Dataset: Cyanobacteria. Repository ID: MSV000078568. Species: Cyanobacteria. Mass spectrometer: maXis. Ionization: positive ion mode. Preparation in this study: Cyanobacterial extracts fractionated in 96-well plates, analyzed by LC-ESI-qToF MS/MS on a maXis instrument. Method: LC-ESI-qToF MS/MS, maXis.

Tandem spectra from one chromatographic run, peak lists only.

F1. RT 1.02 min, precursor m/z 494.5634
strong (>30%): 494.5650
medium (5-30%): 90.9764 128.8739 168.9557 171.0603 184.8936 188.9041 211.0193 220.9362 226.9567 242.2921 243.7805 264.0964 270.3199 288.9260 309.8835 311.6905 326.8530 337.1809 338.0037 356.8997 356.9260 362.9351 399.8270 417.8381 426.1704 427.2804 460.3006
weak (<5%): 294.9366 492.5548

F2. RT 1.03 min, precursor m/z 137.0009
strong (>30%): 97.9939 106.9999
medium (5-30%): 55.0082 89.9795 90.9842 98.9963 100.0080 105.9821 106.9514 109.0091 110.0088 112.9909 114.9862 115.9721 116.0046 116.9322 119.0160 134.9195 134.9797 137.0012

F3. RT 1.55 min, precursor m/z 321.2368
strong (>30%): 162.9740 240.9879
medium (5-30%): 163.1270 163.9781 164.9696 167.9925 180.9875 203.9987 222.1578 241.9875 242.9835 244.9196 256.0475 259.0017 319.2164 321.2415

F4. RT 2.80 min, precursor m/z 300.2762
strong (>30%): 300.2773
medium (5-30%): 140.1434 162.9727 240.9874 263.7304
weak (<5%): 108.0925 127.9246 135.0864 137.0616 141.1478 155.0840 167.0758 171.1218 172.9057 173.1361 174.1012 180.9867 181.9987 204.0635 209.1492 220.1001 221.1136 221.1502 222.0093 223.1066 225.2236 232.1427 241.0693 242.9868 252.1040 257.2473 262.0694 275.2046 282.1283 291.7655 292.7670

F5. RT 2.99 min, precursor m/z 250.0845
strong (>30%): 222.0928 250.0859
medium (5-30%): 107.0543 121.0679 143.1010 187.0434 191.1073 193.0768 223.0948
weak (<5%): 62.0095 97.0311 123.0778 134.0909 135.0814 140.1381 144.0430 148.9886 149.0931 151.1170 152.0616 158.0551 159.1203 161.0113 163.1091 164.9674 167.0864 168.0595 178.9827 179.0546 195.0759 196.1086 197.0853 207.0287 217.0907 219.1128 232.1297

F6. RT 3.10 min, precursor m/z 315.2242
strong (>30%): 313.2078 315.2260
medium (5-30%): 96.0376 107.0438 123.0423 134.0492 135.0465 156.0869 161.1046 162.9717 171.0785 184.9992 195.1024 196.9369 203.1067 209.1529 211.0683 211.1118 212.0672 215.1067 215.1359 216.1179 225.1308 235.1325 243.0353 247.0887 255.1688 263.2377 271.1354 285.1817 288.1505 297.1883 298.1480 309.3093 313.1469 313.2385

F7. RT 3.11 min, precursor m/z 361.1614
strong (>30%): 361.1596
medium (5-30%): 117.0697 121.0611 123.0798 137.0568 163.0809 165.0310 169.0870 172.1292 183.1171 185.0939 188.1143 191.1455 193.0820 193.1208 194.0567 195.1423 214.0571 217.0463 219.1272 221.0819 224.0600 231.0978 235.1664 243.1009 250.1201 251.0840 259.0877 267.0934 271.9946 291.2125 295.0528 311.1250 331.1492 335.1863 345.1542

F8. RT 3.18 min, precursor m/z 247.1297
strong (>30%): 204.1099 247.1310
medium (5-30%): 155.0815 173.0993 177.1288 194.0374 200.1141 203.1028 203.1323 203.9301 205.1069 219.1096 245.0930 245.1591
weak (<5%): 107.0809 113.9639 117.0698 121.0612 121.1050 135.0812 139.0351 145.0981 147.0803 161.0995 164.0814 166.9208 172.9946 175.0767 191.1126 210.0667 215.1065 219.1420 222.1188 229.0959 229.1261 229.1592

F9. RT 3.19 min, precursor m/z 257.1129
strong (>30%): 181.1219
medium (5-30%): 135.1162 163.1135 179.9588 189.1659 207.1758 214.0979 214.1271 222.1071 240.0998 248.1023 255.0933 255.1911 257.1122
weak (<5%): 61.0073 67.9077 68.0078 105.0735 116.0598 119.0897 135.0835 136.9357 145.0981 153.1272 159.0297 178.9452 186.1379 199.1468 201.0556 205.0914 215.1155 228.0338 234.1055 236.9339 239.0965 251.0021

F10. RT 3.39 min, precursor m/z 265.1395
strong (>30%): 265.1416
medium (5-30%): 104.0607 109.1007 125.0640 136.9545 136.9918 137.0943 138.1075 139.0142 140.8552 146.9815 149.0955 151.0778 161.0896 165.0206 165.0568 167.1087 177.0178 179.1025 183.0662 184.0099 192.1101 204.1037 222.9772 225.0236 225.0726 230.1396 241.0941 245.1593 247.0295 249.1367 249.1576 249.1884 263.1217 263.1609 263.2006

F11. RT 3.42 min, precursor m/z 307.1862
strong (>30%): 305.1591 307.1873
medium (5-30%): 107.0810 117.0892 118.9508 119.0898 121.1016 124.1221 125.0551 129.0934 163.0836 165.1335 167.0667 175.0373 179.1185 185.1347 191.0632 191.1072 193.1238 198.1483 199.0739 219.1717 221.0674 224.9131 237.0535 243.0448 248.1224 257.0450 265.1424 271.2307 273.1784 287.1620 287.1920 289.1908 289.7306 290.1881

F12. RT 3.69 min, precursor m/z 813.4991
strong (>30%): 211.0635 229.0745 279.1257 297.1358 298.1441 555.3210
medium (5-30%): 107.8940 129.0278 181.0546 223.0622 228.8792 230.0772 231.0765 233.0745 239.0936 241.0822 243.0948 267.1217 277.1076 280.1277 291.1653 299.1514 315.1477 316.1543 371.1658 377.1560 383.1723 384.1790 391.1488 449.2129 451.2374 452.2404 453.2412 519.3018 556.3259 559.2947

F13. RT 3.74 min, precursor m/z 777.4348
strong (>30%): 437.1954
medium (5-30%): 100.1134 161.0667 162.0609 176.0445 195.1369 205.0743 211.0653 217.0816 230.1365 243.1316 259.9825 281.1696 285.1583 287.1143 329.1420 329.1818 365.1955 391.1555 391.2027 405.1577 414.1769 418.9661 431.2434 436.8909 438.1995 448.0813 453.1614 517.1673 522.2444 539.2177 615.0259 637.2413 645.3608 741.4365 777.4365

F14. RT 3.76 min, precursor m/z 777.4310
strong (>30%): 437.1919 438.1982
medium (5-30%): 101.0075 109.1046 147.0779 156.0968 157.0881 167.1060 185.1264 188.9206 201.1177 219.0978 234.0751 237.1269 239.0986 261.0618 280.1326 286.9557 291.1515 307.1395 341.1400 347.0464 355.1611 365.1983 377.1983 379.0986 391.2026 407.1551 431.1978 445.2630 454.1556 472.1225 554.6327 598.0570 700.3565 777.4377

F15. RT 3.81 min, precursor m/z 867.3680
strong (>30%): 437.1921 453.1667 454.1689
medium (5-30%): 93.0690 124.0844 147.1118 173.0367 220.1008 226.9474 234.9989 365.0945 385.1643 438.1974 438.2323 449.2510 455.1660 455.2467 494.8602 569.7952 661.2836
weak (<5%): 133.0695 181.0816 205.0289 258.1439 301.1905 307.1572 333.1515 458.2113 505.2074 537.2972 554.1599 554.2255 559.0997 639.7866 797.0511 804.6829

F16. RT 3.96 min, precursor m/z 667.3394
strong (>30%): 345.1669 346.1698
medium (5-30%): 129.0706 135.0766 135.1182 143.0913 148.0861 149.0905 203.1436 205.0885 214.8907 220.9961 238.8678 259.1230 263.1335 271.1518 294.1544 301.1280 312.1299 338.2184 343.1089 345.2172 347.1768 348.1968 370.2152 373.1544 376.0511 377.1248 382.9913 459.6689 487.1684 528.0592 529.3452 554.2061 610.8768 664.2546

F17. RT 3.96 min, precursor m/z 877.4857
strong (>30%): 877.4893
medium (5-30%): 153.0902 161.9950 165.0567 189.0847 190.1371 206.9940 207.0685 227.1420 230.1243 244.1131 255.1624 257.0416 257.1543 259.1299 280.0593 285.1078 285.1380 311.1666 324.1923 335.1302 345.1627 345.1950 349.1964 353.1348 359.1798 370.2076 421.2258 465.2844 471.2017 737.4135 744.4073 783.4326 843.4844 873.5467 875.4766

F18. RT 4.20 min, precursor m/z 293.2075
strong (>30%): 293.2078
medium (5-30%): 160.1338 161.1333 207.1006 291.1895
weak (<5%): 111.0423 115.0543 117.0686 119.0875 125.9959 131.0863 133.1015 136.0823 140.1049 141.1103 171.1123 185.1020 191.1510 193.1955 195.0255 205.0600 205.1996 209.1183 211.0568 214.0484 219.1401 226.9620 234.1572 245.1536 249.1483 250.9453 257.1915 273.2209 275.2020 276.1957 291.2261

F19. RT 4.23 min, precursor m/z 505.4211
strong (>30%): 505.4250
medium (5-30%): 93.0689 132.0931 135.1159 138.1354 139.1149 143.0818 149.0929 151.0116 173.0757 176.0339 187.0731 187.1085 187.1466 205.0173 223.1672 251.0904 264.1709 267.1390 289.2495 293.2540 300.1652 309.0748 313.0518 321.1357 326.0943 340.1367 363.3279 368.0930 369.1630 391.2773 403.3129 408.0149 461.2150 469.3976 503.2429

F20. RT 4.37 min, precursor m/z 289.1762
strong (>30%): 289.1778
medium (5-30%): 189.1314 205.1590 217.1923 235.0262 235.2074 287.1611
weak (<5%): 95.0824 107.0851 125.1330 134.1184 140.1061 146.1213 149.1538 150.0033 155.0047 160.1436 179.0672 179.1495 181.0923 185.0938 192.1155 192.1486 193.1458 193.1956 205.1172 220.1007 220.1391 228.8973 236.2078 245.1627 246.0919 267.1945 270.1566 272.1886 287.1365

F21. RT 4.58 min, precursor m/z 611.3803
strong (>30%): 239.0958 257.1056 307.1556 325.1690
medium (5-30%): 148.1249 183.0673 183.0877 191.0725 193.0877 195.1174 200.0438 209.0883 210.0944 221.0850 223.1019 227.0393 227.0932 230.0889 240.0982 241.1008 253.1086 258.1107 275.1136 276.1189 291.1639 308.1620 311.1569 322.1317 326.1747 331.1796 343.1787 348.1947 439.2349 440.2491 507.3079 508.2985

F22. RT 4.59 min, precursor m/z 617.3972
strong (>30%): 331.1853 332.1909
medium (5-30%): 159.0394 173.0580 243.0913 245.1127 313.1735 314.1791 333.1906 349.1420
weak (<5%): 103.9867 111.0759 116.9949 145.0197 166.0965 189.0438 215.0996 216.1118 217.1129 229.1232 233.1109 245.0626 263.1014 265.0606 265.0905 276.0703 285.0979 292.1834 297.1764 299.1938 305.1443 307.6805 309.2049 311.1428 582.3243 615.3395

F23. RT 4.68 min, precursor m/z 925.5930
strong (>30%): 313.1741 639.3802 640.3853 922.0109
medium (5-30%): 215.1026 216.1069 233.1122 245.1120 257.1134 314.1768 331.1835 332.1864 353.1666 354.1703 641.3824 923.0093 924.0044
weak (<5%): 218.2355 231.0981 239.0950 247.9341 256.1002 273.1110 315.0693 327.1170 357.1466 549.2906 565.3125 611.3783 621.3844 634.3651 637.3574 642.3937 643.3630 677.9673 790.9950

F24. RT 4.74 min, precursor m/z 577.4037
strong (>30%): 235.1300 289.1761 291.1927
medium (5-30%): 237.1044 251.1289 290.1826 292.1957 293.2019 306.1320 307.1895 309.2019 503.3273 575.2866 577.4021
weak (<5%): 77.0127 95.0104 95.0861 175.1476 222.1176 234.1662 236.1355 251.2003 252.1251 253.1348 262.0819 274.1421 286.0695 310.2016 316.1404 318.1393 325.1697 337.2355 345.1665 355.2283 481.2994 575.3708

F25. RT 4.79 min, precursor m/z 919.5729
strong (>30%): 331.1579 347.1552 405.1523 633.3641 639.3796
medium (5-30%): 156.9756 173.0114 195.1004 199.0229 211.0647 229.0312 229.0755 238.9475 291.1262 307.1546 307.1791 313.1755 325.1253 325.1721 327.1506 331.1799 340.1289 348.1561 349.1649 353.1646 433.1944 501.2501 502.2425 529.2852 548.2897 611.3802 612.3890 615.3573 634.3702 635.3858 789.9919

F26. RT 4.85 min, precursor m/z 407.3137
strong (>30%): 407.3134
medium (5-30%): 98.0709 105.0681 109.1005 111.0822 113.0606 119.0854 121.0656 131.0864 149.1416 151.1193 162.0141 163.1446 168.9895 170.0026 181.0280 181.1297 193.0490 207.0967 209.1358 211.0606 218.1974 229.0762 249.1516 253.0338 256.0389 263.0949 324.1602 343.3008 371.2987 387.2840 389.3114 390.2979 393.3076 405.1639 405.2945

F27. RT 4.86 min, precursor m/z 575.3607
strong (>30%): 291.1926
medium (5-30%): 207.1015 292.1967 309.2033
weak (<5%): 135.1183 137.0965 149.0942 162.0153 195.0965 195.1202 203.1154 211.0637 221.1104 223.1043 230.0761 253.1288 270.0650 287.0806 287.1898 289.1346 289.1696 290.7578 293.1689 293.2087 307.1559 308.1356 310.1781 310.2033 321.1643 326.1448 345.1841 388.1462 463.2937 479.2632 516.2671 549.2231

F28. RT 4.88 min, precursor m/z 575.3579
strong (>30%): 291.1928
medium (5-30%): 292.1947 293.2107 309.2048
weak (<5%): 123.1152 131.0909 141.0914 155.1113 163.0708 167.1109 181.0547 207.0975 208.0939 235.2032 259.1231 264.1548 266.0927 287.1995 289.1517 289.1931 295.1658 305.1186 307.1600 309.1519 313.0977 327.2095 336.1805 336.7829 352.1823 367.0514 391.1200 401.1894 405.2962 419.3450 432.2441 439.1819

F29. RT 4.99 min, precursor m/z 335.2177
strong (>30%): 335.2184
medium (5-30%): 119.0840 123.1173 129.0706 131.0772 133.0992 135.0835 145.0598 175.1109 181.0493 183.8586 194.1067 195.0984 200.0916 203.1295 204.1084 205.1940 207.0970 211.0685 215.0600 220.2453 223.1761 229.0809 233.1108 245.1186 245.1529 247.1305 253.1700 257.1086 274.0468 279.0976 290.0896 290.1845 292.2188 300.1928 333.2076

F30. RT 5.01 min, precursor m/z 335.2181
strong (>30%): 335.2197
medium (5-30%): 159.1227 195.0987 204.1120 247.1301 248.1316 273.1790
weak (<5%): 46.9241 101.9840 106.0803 121.1028 128.0597 147.0804 151.0997 160.1184 176.1105 179.1370 180.1373 193.0879 193.1237 205.1158 207.0972 212.1890 217.1168 220.0504 250.1390 258.2802 269.1564 276.1628 276.9506 279.2107 295.1042 316.2398 326.1807 332.1893 333.2018

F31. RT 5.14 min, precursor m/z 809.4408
strong (>30%): 417.2253 418.2261
medium (5-30%): 147.0828 150.0618 178.0943 199.0725 219.0987 227.0971 228.1165 234.0843 259.1299 260.2072 285.1467 305.0017 313.1801 357.0353 371.1818 372.1802 399.2121 415.2060 419.2287 809.4423
weak (<5%): 121.0262 133.1016 169.1007 175.1136 177.0908 179.0694 220.1048 268.1452 301.1454 314.1904 325.1643 337.0751 345.1767 713.1503

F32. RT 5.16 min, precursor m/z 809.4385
strong (>30%): 417.2252
medium (5-30%): 179.0644 199.0708 219.1001 220.1036 235.0932 245.1130 259.1275 260.1347 275.1207 285.1460 354.1850 371.1799 399.2158 415.2083 416.2066 418.2300 662.5992
weak (<5%): 158.8316 173.1334 197.1354 233.1154 239.1033 240.1122 242.9486 247.1263 258.9630 277.1494 291.1313 312.1617 329.1767 355.1838 362.1719 383.2337 413.2661 712.1727

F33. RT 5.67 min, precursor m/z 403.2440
strong (>30%): 219.0993 274.1521 315.1559 403.2467
medium (5-30%): 121.0657 135.0929 155.0866 161.0416 179.0691 181.0795 195.0925 207.0967 220.1063 227.1038 231.1347 238.1243 263.1306 273.1472 275.1575 278.1345 283.2629 285.1627 291.1562 301.1801 316.1606 316.2047 317.1809 323.2184 324.2242 329.3987 339.2397 345.2075 385.2318 386.2385 387.2568 401.2333

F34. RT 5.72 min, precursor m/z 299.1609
strong (>30%): 297.1849 299.1627
medium (5-30%): 93.0671 110.1089 141.0915 147.9627 153.0534 160.1209 161.1375 162.9756 171.1125 175.1505 180.9905 181.1299 183.1362 189.1231 193.1016 195.0813 205.1200 211.0667 215.1389 217.1169 220.1214 221.1294 223.0633 229.0840 244.0355 247.1983 251.2004 252.1987 256.0408 257.2574 259.0591 278.2173 279.2292 283.1980

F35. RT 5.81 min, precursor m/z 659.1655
strong (>30%): 341.0784
medium (5-30%): 149.0954 175.0161 190.9833 192.0768 192.1512 197.0766 203.0954 224.0839 271.1321 271.1649 288.1302 292.0997 308.1902 309.1553 313.1786 319.0978 320.0977 322.2422 329.1997 342.0778 342.2229 359.0935 359.2223 360.0916 361.1006 361.1687 367.1810 373.1929 373.2659 382.1077 391.2025 497.8660 561.3318 598.1007 657.4296

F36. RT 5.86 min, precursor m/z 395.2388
strong (>30%): 235.1293 249.1446 361.2330 395.2403
medium (5-30%): 109.0609 119.0859 125.0664 129.0684 135.0786 147.1141 155.0691 177.0904 187.0024 209.1356 221.1530 229.1261 233.1534 236.1322 259.0782 263.9348 269.1629 273.1382 279.1517 291.1549 307.1560 319.2126 326.1554 338.2014 345.2348 346.2511 349.1778 362.2344 363.1875 387.2408 392.1952 393.2082

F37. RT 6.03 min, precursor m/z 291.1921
strong (>30%): 291.1916
medium (5-30%): 98.1043 102.0865 108.0883 142.1192 159.1100 160.1337 161.0233 166.0835 172.8480 176.1157 233.1168 243.0942 245.1465 261.0809 289.1241 289.1782 289.2494
weak (<5%): 96.0902 140.1096 143.1270 143.8231 149.0151 157.1005 189.0901 203.1095 225.1696 233.1594 251.0304 255.2260 257.7855 273.2114 289.2226

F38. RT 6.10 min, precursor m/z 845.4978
strong (>30%): 843.4855 845.4980
medium (5-30%): 109.0257 161.0596 165.0236 177.0911 187.0434 191.1033 207.0982 208.0148 211.0311 211.0889 212.0036 229.1207 231.1280 243.1007 245.1562 253.0751 273.1546 277.1418 291.1857 293.1555 325.1720 329.1811 347.1690 368.2385 395.2759 429.2497 445.2498 446.2478 501.2293 531.2982 534.1462 565.3731 713.4111 778.4222

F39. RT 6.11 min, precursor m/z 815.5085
strong (>30%): 815.5123
medium (5-30%): 175.0742 179.0687 233.1153 259.1292 301.1317 309.1984 331.1850 419.1863 419.2406 420.2450 440.2798 729.3511 812.5080 813.5046
weak (<5%): 84.0025 193.1238 216.1034 245.1216 257.1472 264.0417 285.2156 295.1694 299.0218 327.1809 335.1597 343.1830 345.1547 361.2334 400.2773 401.2375 425.2634 427.1493 527.2277 543.2925 583.1317

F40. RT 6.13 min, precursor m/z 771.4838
strong (>30%): 771.4846
medium (5-30%): 146.1094 184.1153 270.0914 475.1810 767.5397
weak (<5%): 132.9341 159.1153 177.0178 189.1233 191.0303 196.1782 197.1300 205.0403 208.0723 223.0694 245.1158 269.1045 285.0410 303.1453 313.1790 329.0665 334.2386 340.1628 345.1696 359.2126 378.2045 390.2864 414.2219 420.2507 460.1706 461.2840 479.2766 482.2572 483.1711 648.3226
